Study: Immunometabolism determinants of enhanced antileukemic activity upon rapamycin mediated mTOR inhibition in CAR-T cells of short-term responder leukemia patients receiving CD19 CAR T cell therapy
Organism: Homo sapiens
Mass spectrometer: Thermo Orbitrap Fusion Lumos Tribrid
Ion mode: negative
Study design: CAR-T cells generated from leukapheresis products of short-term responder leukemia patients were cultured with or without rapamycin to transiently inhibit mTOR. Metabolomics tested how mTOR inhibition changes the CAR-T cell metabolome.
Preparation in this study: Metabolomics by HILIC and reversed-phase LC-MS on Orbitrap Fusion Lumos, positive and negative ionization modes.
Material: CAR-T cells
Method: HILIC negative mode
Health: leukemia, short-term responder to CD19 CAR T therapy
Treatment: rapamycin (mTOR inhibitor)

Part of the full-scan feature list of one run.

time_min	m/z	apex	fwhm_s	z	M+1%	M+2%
1.15	242.0127	8.5e4	2	-	-	-
1.16	114.9493	3.1e5	13	-	-	-
1.16	255.1968	2.8e5	3	-	-	-
1.16	197.1547	2.5e5	3	-	-	-
1.16	295.2278	2.2e5	3	-	-	-
1.16	288.0091	1.5e5	7	-	-	-
1.16	226.1449	1.3e5	6	-	-	-
1.16	203.0020	1.1e5	3	-	-	-
1.17	257.1758	3.8e5	4	-	-	-
1.17	249.1498	3.8e5	2	-	-	-
1.17	241.1809	3.7e5	3	-	-	-
1.17	249.1860	3.7e5	5	-	-	-
1.17	449.1743	3.5e5	2	-	-	-
1.17	227.1653	3.4e5	4	-	-	-
1.17	457.2266	3.1e5	5	-	-	-
1.17	193.1598	3.0e5	3	-	-	-
1.17	288.0133	2.5e5	173	-	-	-
1.17	285.2436	1.5e5	3	-	-	-
1.17	151.0401	1.3e5	11	-	-	-
1.17	111.0088	1.1e5	7	-	-	-
1.17	100.9260	1.0e5	4	-	-	-
1.17	341.2333	8.7e4	3	-	-	-
1.17	143.0350	6.2e4	3	-	-	-
1.18	135.0452	4.9e5	3	-	-	-
1.18	213.1496	4.8e5	3	-	-	-
1.18	201.9575	4.7e5	58	-	-	-
1.18	199.1340	3.6e5	4	-	-	-
1.18	193.0870	3.3e5	3	-	-	-
1.18	311.2229	3.0e5	4	-	-	-
1.18	149.0608	2.2e5	4	-	-	-
1.18	247.1703	2.1e5	4	-	-	-
1.18	313.2386	2.0e5	6	-	-	-
1.18	291.1601	1.6e5	4	-	-	-
1.18	255.1603	1.6e5	6	-	-	-
1.18	283.1916	1.4e5	5	-	-	-
1.18	144.0455	1.3e5	2	-	-	-
1.18	257.2122	1.3e5	2	-	-	-
1.18	269.1757	1.3e5	7	-	-	-
1.18	97.0659	1.2e5	26	-	-	-
1.18	265.1808	1.1e5	4	-	-	-
1.18	259.1186	1.1e5	5	-	-	-
1.18	241.1082	1.0e5	19	-	-	-
1.18	87.0452	9.5e4	4	-	-	-
1.18	307.1553	9.2e4	4	-	-	-
1.18	223.0977	8.7e4	4	-	-	-
1.18	177.0920	7.7e4	4	-	-	-
1.18	335.2229	7.6e4	2	-	-	-
1.19	241.0390	4.9e5	3	-	-	-
1.19	235.1214	4.6e5	4	-	-	-
1.19	209.1546	4.2e5	3	-	-	-
1.19	285.2072	3.7e5	3	-	-	-
1.19	395.2439	3.0e5	3	-	-	-
1.19	185.1183	2.6e5	9	-	-	-
1.19	243.1602	2.5e5	5	-	-	-
1.19	463.3277	2.2e5	3	-	-	-
1.19	229.1809	2.1e5	3	-	-	-
1.19	310.2025	2.0e5	10	-	-	-
1.19	489.2132	1.9e5	4	-	-	-
1.19	325.1659	1.9e5	4	-	-	-
1.19	419.2570	1.8e5	2	-	-	-
1.19	185.0819	1.8e5	15	-	-	-
1.19	215.1652	1.8e5	3	-	-	-
1.19	229.1445	1.8e5	9	-	-	-
1.19	315.2542	1.7e5	8	-	-	-
1.19	228.1605	1.7e5	9	-	-	-
1.19	201.1133	1.6e5	9	-	-	-
1.19	295.1549	1.6e5	7	-	-	-
1.19	292.1918	1.6e5	6	-	-	-
1.19	243.1965	1.5e5	3	-	-	-
1.19	99.0452	1.5e5	71	-	-	-
1.19	499.1713	1.5e5	2	-	-	-
1.19	407.1690	1.4e5	2	-	-	-
1.19	215.1288	1.4e5	12	-	-	-
1.19	227.0926	1.4e5	8	-	-	-
1.19	290.1761	1.4e5	23	-	-	-
1.19	271.1915	1.3e5	7	-	-	-
1.19	327.2179	1.3e5	5	-	-	-
1.19	192.1156	1.3e5	10	-	-	-
1.19	405.2861	1.3e5	2	-	-	-
1.19	173.1184	1.2e5	9	-	-	-
1.19	287.2229	1.2e5	6	-	-	-
1.19	281.1759	1.2e5	4	-	-	-
1.19	231.1755	1.2e5	12	-	-	-
1.19	199.0976	1.2e5	13	-	-	-
1.19	243.1237	1.2e5	12	-	-	-
1.19	391.2258	1.1e5	2	-	-	-
1.19	283.1550	1.1e5	2	-	-	-
1.19	325.2020	1.1e5	3	-	-	-
1.19	113.0608	1.1e5	71	-	-	-
1.19	255.1239	1.0e5	7	-	-	-
1.19	207.1390	1.0e5	17	-	-	-
1.19	201.1496	1.0e5	2	-	-	-
1.19	213.1132	9.9e4	6	-	-	-
1.19	187.1340	9.9e4	7	-	-	-
1.19	329.1608	9.8e4	5	-	-	-
1.19	279.1603	9.6e4	4	-	-	-
1.19	329.2335	9.6e4	4	-	-	-
1.19	301.0056	9.5e4	2	-	-	-
1.19	285.1707	9.5e4	6	-	-	-
1.19	229.1082	9.4e4	9	-	-	-
1.19	346.2600	9.4e4	2	-	-	-
1.19	489.3429	9.0e4	2	-	-	-
1.19	341.1607	8.8e4	3	-	-	-
1.19	214.1448	8.7e4	4	-	-	-
1.19	225.1132	8.3e4	3	-	-	-
1.19	257.1030	8.2e4	4	-	-	-
1.19	226.0072	7.9e4	3	-	-	-
1.19	331.1763	7.9e4	5	-	-	-
1.19	311.1865	7.8e4	2	-	-	-
1.19	285.1346	7.7e4	3	-	-	-
1.19	141.8947	7.7e4	13	-	-	-
1.19	198.1137	7.7e4	7	-	-	-
1.19	311.1501	7.7e4	3	-	-	-
1.19	297.1707	7.6e4	2	-	-	-
1.19	287.1502	6.3e4	3	-	-	-
1.19	343.2125	6.0e4	2	-	-	-
1.19	197.1184	5.6e4	4	-	-	-
1.20	773.5337	3.2e5	3	-	-	-
1.20	291.9887	3.0e5	3	-	-	-
1.20	269.1312	2.5e5	5	-	-	-
1.20	215.0925	1.4e5	16	-	-	-
1.20	758.5775	1.2e5	3	-	-	-
1.20	273.1345	1.2e5	15	-	-	-
1.20	115.0765	8.9e4	7	-	-	-
1.20	760.5285	8.1e4	3	-	-	-
1.20	159.1027	8.0e4	8	-	-	-
1.20	339.1451	8.0e4	2	-	-	-
1.20	315.1450	6.7e4	3	-	-	-
1.21	772.5291	3.5e5	3	-	-	-
1.21	790.5397	3.1e5	2	1	51	-
1.21	778.5704	2.9e5	3	1	49	-
1.21	726.5429	2.8e5	3	1	31	-
1.21	195.0449	2.4e5	9	-	-	-
1.21	738.5087	2.0e5	4	1	49	-
1.21	736.5294	1.9e5	4	1	57	-
1.21	788.5246	1.7e5	3	1	55	-
1.21	762.5082	1.5e5	3	1	50	-
1.21	236.9713	1.1e5	13	-	-	-
1.21	720.4979	1.1e5	4	-	-	-
1.21	232.9754	9.6e4	4	-	-	-
1.21	472.9709	9.3e4	2	-	-	-
1.21	297.1472	7.1e4	2	-	-	-
1.21	694.4824	4.8e4	3	-	-	-
1.22	716.5241	4.5e5	5	1	41	25
1.22	790.5613	4.5e5	3	1	41	-
1.22	764.5232	3.8e5	3	1	49	-
1.22	728.5600	2.0e5	3	1	41	-
1.22	698.5135	1.0e5	3	-	-	-
1.22	666.4508	8.7e4	3	-	-	-
1.22	741.5273	7.6e4	4	-	-	-
1.23	142.9442	2.2e5	9	-	-	-
1.23	764.5493	1.5e5	3	1	56	-
1.23	267.0905	1.2e5	8	-	-	-
1.23	672.4980	7.1e4	3	-	-	-
1.23	301.9736	6.1e4	6	-	-	-
1.23	243.9680	5.4e4	8	-	-	-
1.23	688.4922	5.2e4	3	-	-	-
1.23	132.9484	4.7e4	8	-	-	-
1.23	690.5079	4.7e4	3	-	-	-
1.24	730.5395	7.9e4	4	1	44	-
1.24	714.5087	7.8e4	3	-	-	-
1.24	288.0241	5.9e4	5	-	-	-
1.24	255.9680	4.6e4	7	-	-	-
1.25	348.9744	1.4e5	6	-	-	-
1.26	154.0986	3.2e5	10	1	8	-
1.26	271.9630	2.0e5	8	-	-	-
1.26	273.9785	1.4e5	6	-	-	-
1.26	342.9675	1.3e5	6	-	-	-
1.26	113.9263	1.0e5	10	-	-	-
1.26	117.9191	6.4e4	10	-	-	-
1.27	124.1219	6.3e4	20	-	-	-
1.27	222.1610	5.6e4	5	-	-	-
1.27	120.0568	5.2e4	14	-	-	-
1.28	123.9021	2.5e5	12	-	-	-
1.28	259.9993	2.2e5	9	-	-	-
1.28	125.9000	9.1e4	11	-	-	-
1.29	93.0095	4.8e5	9	-	-	-
1.29	128.9498	2.1e5	10	-	-	-
1.29	102.9320	1.6e5	10	-	-	-
1.29	133.9236	1.1e5	11	-	-	-
1.30	116.9210	2.4e5	11	-	-	-
1.30	432.9536	9.3e4	25	-	-	-
1.30	789.6134	8.9e4	3	-	-	-
1.30	369.9973	7.6e4	10	-	-	-
1.30	212.9109	7.3e4	4	-	-	-
1.30	194.9886	4.9e4	8	-	-	-
1.30	339.9715	4.5e4	5	-	-	-
1.30	272.9691	4.3e4	6	-	-	-
1.30	127.8974	4.0e4	11	-	-	-
1.30	359.9248	4.0e4	4	-	-	-
1.31	131.9443	4.7e5	11	-	-	-
1.31	263.9498	3.3e5	11	1	12	34
1.31	687.5452	1.3e5	5	1	48	21
1.31	759.5672	6.1e4	4	-	-	-
1.31	775.5981	5.5e4	3	-	-	-
1.31	449.1502	5.2e4	10	-	-	-
1.31	293.0035	4.0e4	9	-	-	-
1.32	98.9392	2.9e5	10	-	-	-
1.32	217.0030	1.2e5	12	-	-	-
1.32	116.9335	6.2e4	5	-	-	-
1.32	103.9568	5.3e4	20	-	-	-
1.32	246.9844	5.2e4	12	-	-	-
1.32	180.0416	5.1e4	18	-	-	-
1.32	194.1299	4.4e4	8	-	-	-
1.32	242.0071	4.1e4	5	-	-	-
1.32	747.5667	4.1e4	4	-	-	-
1.33	108.9963	8.0e4	8	-	-	-
1.33	116.9326	5.4e4	7	-	-	-
1.34	263.9399	4.1e5	17	1	17	-
1.34	323.9611	9.1e4	16	-	-	-
1.34	112.9892	8.3e4	5	-	-	-
1.34	203.0019	7.8e4	7	-	-	-
1.34	89.0214	6.5e4	22	-	-	-
1.34	305.9868	5.2e4	17	-	-	-
1.34	161.0456	5.0e4	25	-	-	-
1.34	78.9591	4.8e4	10	-	-	-
1.35	242.1035	4.7e4	21	-	-	-
1.35	113.0357	4.3e4	11	-	-	-
1.35	277.9554	4.0e4	4	-	-	-
1.36	287.9794	3.0e5	9	-	-	-
1.36	172.9579	2.9e5	16	-	-	-
1.36	248.0801	2.7e5	6	2	26	-
1.36	169.0174	1.7e5	9	-	-	-
1.36	112.9903	1.0e5	9	-	-	-
1.36	120.0166	7.8e4	17	-	-	-
1.36	214.9881	5.6e4	6	-	-	-
1.37	221.8005	7.6e4	13	-	-	-
1.37	133.0507	4.1e4	17	-	-	-
1.38	196.9944	2.0e5	17	-	-	-
1.38	84.9512	2.0e5	6	-	-	-
1.38	242.9947	1.5e5	6	-	-	-
1.38	242.0130	1.5e5	6	-	-	-
1.38	147.9466	1.5e5	20	-	-	-
1.38	112.9808	9.1e4	4	-	-	-
1.38	242.4978	6.3e4	6	-	-	-
1.38	88.0150	5.5e4	13	-	-	-
1.38	114.9205	5.3e4	9	-	-	-
1.38	197.0932	4.7e4	19	-	-	-
1.38	112.9917	4.3e4	3	-	-	-
1.38	326.1877	4.1e5	222	-	-	-
1.38	113.9890	3.2e5	355	-	-	-
1.38	405.2680	9.9e4	5	-	-	-
1.38	156.9985	8.2e4	19	-	-	-
1.38	395.2748	8.2e4	11	-	-	-
1.38	221.0308	7.6e4	16	-	-	-
1.38	225.7960	5.3e4	25	-	-	-
1.38	653.3023	5.1e4	3	-	-	-
1.38	309.1532	4.5e4	5	-	-	-
1.38	321.1740	4.3e4	3	-	-	-
1.38	323.1690	4.3e4	8	-	-	-
1.38	288.9804	4.0e4	9	-	-	-
1.39	236.0963	1.7e5	6	-	-	-
1.39	132.9918	1.3e5	113	-	-	-
1.39	156.0014	1.2e5	22	-	-	-
1.39	116.9336	9.7e4	5	-	-	-
1.39	241.1446	8.5e4	8	-	-	-
1.39	149.9447	7.1e4	14	-	-	-
1.39	325.1481	4.6e4	13	-	-	-
1.39	166.0146	4.5e4	24	-	-	-
1.40	195.0493	4.7e5	14	1	7	-
1.40	255.0877	8.5e4	13	-	-	-
1.40	172.1061	4.8e4	12	-	-	-
1.40	269.1217	4.6e4	16	-	-	-
1.40	144.0667	4.5e4	17	-	-	-
1.40	239.0233	4.2e4	5	-	-	-
1.41	171.1391	6.8e4	19	-	-	-
1.41	96.9601	6.3e4	208	-	-	-
1.42	157.1235	9.4e4	15	-	-	-
1.43	180.0337	8.1e4	10	-	-	-
1.43	226.1449	7.5e4	15	-	-	-
1.43	452.4110	7.3e4	9	-	-	-
1.43	244.9759	5.6e4	14	-	-	-
1.44	290.9686	4.8e5	6	1	11	-
1.44	146.9660	4.0e5	3	-	-	-
1.44	161.9137	2.2e5	5	-	-	-
1.44	299.2591	1.7e5	13	1	21	-
1.44	160.9369	1.6e5	9	-	-	-
1.44	143.9915	1.4e5	5	-	-	-
1.44	257.1758	8.9e4	6	-	-	-
1.44	201.9060	5.4e4	4	-	-	-
1.45	372.9717	5.9e4	5	-	-	-
1.45	183.0044	5.5e4	74	-	-	-
1.45	207.0121	4.5e4	10	-	-	-
1.45	126.0561	4.4e4	16	-	-	-
1.46	99.0201	1.7e5	5	-	-	-
1.46	291.1998	9.8e4	18	-	-	-
1.46	119.9470	5.1e4	6	-	-	-
1.47	249.1497	1.2e5	5	-	-	-
1.47	171.0122	1.1e5	5	-	-	-
1.47	213.0227	4.0e4	8	-	-	-
1.48	337.2362	1.6e5	12	1	18	-
1.48	131.0350	8.3e4	19	-	-	-
1.48	116.9725	6.1e4	16	-	-	-
1.49	191.1078	1.0e5	30	-	-	-
1.49	116.9236	8.8e4	9	-	-	-
1.49	122.9758	7.6e4	6	-	-	-
1.49	253.0387	6.7e4	4	-	-	-
1.49	143.0351	6.5e4	7	-	-	-
1.49	86.0248	4.5e4	14	-	-	-
1.50	257.9473	1.1e5	219	-	-	-
1.50	112.9812	1.0e5	12	-	-	-
1.50	341.1793	5.9e4	15	-	-	-
1.51	235.1214	2.1e5	18	1	15	-
1.51	232.9247	2.0e5	14	-	-	-
1.51	112.0154	1.9e5	17	-	-	-
1.51	256.9611	1.3e5	14	-	-	-
1.51	112.9991	8.6e4	14	-	-	-
1.51	104.0100	8.4e4	102	-	-	-
1.51	328.1683	8.1e4	6	-	-	-
1.51	173.0042	7.4e4	6	-	-	-
1.51	353.2162	6.9e4	20	-	-	-
1.51	341.2698	6.5e4	10	-	-	-
1.51	288.0239	6.3e4	22	-	-	-
1.51	143.1078	5.4e4	25	-	-	-
1.51	246.9843	5.2e4	10	-	-	-
1.51	130.9573	5.1e4	16	-	-	-
1.51	241.0388	4.4e4	18	-	-	-
1.51	182.9965	4.2e4	3	-	-	-
1.52	271.2279	2.3e5	10	-	-	-
1.52	365.2674	2.2e5	13	1	22	-
1.52	311.2956	2.2e5	17	1	24	-
1.52	290.1760	1.2e5	16	-	-	-
1.52	129.0306	7.6e4	26	-	-	-
1.52	88.0041	6.7e4	19	-	-	-
1.52	185.9624	5.9e4	30	-	-	-
1.52	403.2884	5.8e4	11	-	-	-
1.52	253.2174	5.5e4	16	-	-	-
1.52	333.1557	4.4e4	16	-	-	-
1.52	299.9576	4.1e4	7	-	-	-
1.53	227.2017	4.6e5	14	1	19	-
1.53	297.2434	4.3e5	14	1	22	-
1.53	269.2122	4.2e5	9	1	19	-
1.53	118.9269	4.2e5	13	-	-	-
1.53	269.2486	3.7e5	14	1	17	-
1.53	241.9963	3.6e5	5	-	-	-
1.53	379.2521	3.1e5	12	1	21	-
1.53	281.2487	2.9e5	16	1	22	30
1.53	265.1478	2.7e5	21	-	-	-
1.53	351.2208	1.8e5	8	-	-	-
1.53	241.2174	1.6e5	14	-	-	-
1.53	114.9363	1.4e5	5	-	-	-
1.53	136.9912	1.3e5	18	-	-	-
1.53	292.1917	1.2e5	20	-	-	-
1.53	166.9937	1.0e5	363	-	-	-
1.53	227.1653	8.6e4	13	-	-	-
1.53	305.2156	8.5e4	16	-	-	-
1.53	297.2798	8.3e4	17	-	-	-
1.53	367.3582	7.7e4	16	-	-	-
1.53	337.3113	6.4e4	15	-	-	-
1.53	165.0557	6.3e4	25	-	-	-
1.53	327.1634	5.7e4	11	-	-	-
1.53	237.0915	5.6e4	7	-	-	-
1.53	381.3738	5.2e4	19	-	-	-
1.53	298.1379	4.8e4	8	-	-	-
1.53	204.9732	4.7e4	18	-	-	-
1.53	421.2989	4.6e4	8	-	-	-
1.53	369.3009	4.3e4	8	-	-	-
1.53	353.3425	4.0e4	14	-	-	-
1.53	375.2570	4.0e4	5	-	-	-
1.54	213.1496	1.9e5	12	-	-	-
1.54	242.9947	1.6e5	5	-	-	-
1.54	115.0765	9.7e4	10	-	-	-
1.54	313.1648	9.5e4	108	-	-	-
1.54	146.0248	6.8e4	19	-	-	-
1.54	112.0042	6.4e4	16	-	-	-
1.54	213.1860	6.3e4	22	-	-	-
1.54	311.2229	5.3e4	17	-	-	-
1.54	327.1909	4.6e4	18	-	-	-
1.54	185.1547	4.2e4	17	-	-	-
1.54	155.0463	4.2e4	29	-	-	-
1.55	110.9759	3.0e5	6	-	-	-
1.55	310.2024	1.3e5	8	-	-	-
1.55	288.0185	1.1e5	254	-	-	-
1.55	241.1810	7.5e4	16	-	-	-
1.55	158.9464	6.5e4	13	-	-	-
1.55	98.9491	6.3e4	30	-	-	-
1.55	278.9873	5.7e4	23	-	-	-
1.55	129.0922	5.3e4	5	-	-	-
1.55	83.0503	5.3e4	10	-	-	-
1.55	279.2329	5.2e4	16	-	-	-
1.55	257.2121	4.8e4	7	-	-	-
1.55	88.0151	4.5e4	18	-	-	-
1.56	193.1598	1.3e5	6	-	-	-
1.56	127.0401	9.9e4	10	-	-	-
1.56	179.0714	8.0e4	228	-	-	-
1.57	249.1859	1.1e5	5	-	-	-
1.57	258.8643	5.2e4	13	-	-	-
1.57	234.1501	4.5e4	3	-	-	-
1.57	247.1703	4.4e4	5	-	-	-
1.57	291.1599	4.3e4	9	-	-	-
1.57	74.0328	4.1e4	36	-	-	-
1.58	160.9374	2.6e5	14	-	-	-
1.58	741.5281	1.7e5	17	-	-	-
1.58	199.1340	1.6e5	9	-	-	-
1.58	288.0095	1.1e5	30	-	-	-
1.58	243.1966	8.4e4	6	-	-	-
1.58	346.2600	6.2e4	19	-	-	-
1.58	788.5237	5.8e4	12	-	-	-
1.58	281.0597	4.6e4	8	-	-	-
1.59	207.0121	1.8e5	6	-	-	-
